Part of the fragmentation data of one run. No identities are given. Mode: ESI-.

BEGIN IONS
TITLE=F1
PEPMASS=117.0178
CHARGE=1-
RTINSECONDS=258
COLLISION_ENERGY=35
59.012 264
63.933 52
71.049 86
73.028 999
76.968 54
88.923 53
92.885 50
99.008 83
99.924 805
117.018 199
END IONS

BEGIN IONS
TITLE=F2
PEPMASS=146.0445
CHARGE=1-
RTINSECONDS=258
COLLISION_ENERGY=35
58.028 128
74.023 278
74.052 66
84.044 105
102.055 927
103.108 70
146.044 999
END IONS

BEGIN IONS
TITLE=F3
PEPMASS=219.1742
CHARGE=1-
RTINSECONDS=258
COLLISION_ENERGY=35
63.006 10
157.076 44
183.060 10
219.175 999
END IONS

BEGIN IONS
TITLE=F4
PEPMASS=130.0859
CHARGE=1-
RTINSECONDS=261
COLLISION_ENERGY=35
130.086 999
END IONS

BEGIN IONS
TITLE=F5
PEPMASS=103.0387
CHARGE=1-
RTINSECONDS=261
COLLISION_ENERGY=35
73.028 999
103.039 195
END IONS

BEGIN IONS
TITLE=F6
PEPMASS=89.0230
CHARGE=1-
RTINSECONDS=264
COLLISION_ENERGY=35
52.971 11
71.012 32
87.007 35
89.023 999
END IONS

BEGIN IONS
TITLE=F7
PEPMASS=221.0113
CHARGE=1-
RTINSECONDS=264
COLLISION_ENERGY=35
71.049 81
76.875 59
93.033 57
135.031 62
137.023 133
145.936 57
148.990 999
221.012 907
END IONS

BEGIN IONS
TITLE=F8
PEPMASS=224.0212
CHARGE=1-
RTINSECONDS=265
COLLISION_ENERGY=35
56.961 61
59.077 62
79.956 87
141.828 76
160.005 97
166.053 999
END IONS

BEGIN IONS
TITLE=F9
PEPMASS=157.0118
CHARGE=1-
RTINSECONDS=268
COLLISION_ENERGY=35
87.007 474
113.059 999
115.075 470
132.055 449
END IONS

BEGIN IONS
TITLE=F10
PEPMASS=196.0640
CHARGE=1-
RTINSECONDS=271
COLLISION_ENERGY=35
58.029 35
59.012 33
79.956 132
81.045 40
97.031 37
110.071 999
152.037 51
154.061 503
196.063 445
END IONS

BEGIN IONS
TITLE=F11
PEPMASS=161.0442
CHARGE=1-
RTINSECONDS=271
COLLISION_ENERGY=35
96.965 999
119.049 358
121.050 360
127.042 195
135.044 239
END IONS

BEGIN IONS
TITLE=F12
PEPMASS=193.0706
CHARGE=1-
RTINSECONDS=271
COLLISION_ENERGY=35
59.013 328
71.013 402
72.992 108
73.028 230
83.013 250
85.028 445
99.007 82
101.023 999
113.023 200
193.071 70
END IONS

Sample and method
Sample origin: Mus musculus
MS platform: Thermo Q Exactive Orbitrap
This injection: genotype: wild type; method: HILIC, polarity switching, 13C-glucose tracing; material: placenta; chromatography: HILIC; SeQuant ZIC-HILIC (150 x 2.1mm,5um)
Project: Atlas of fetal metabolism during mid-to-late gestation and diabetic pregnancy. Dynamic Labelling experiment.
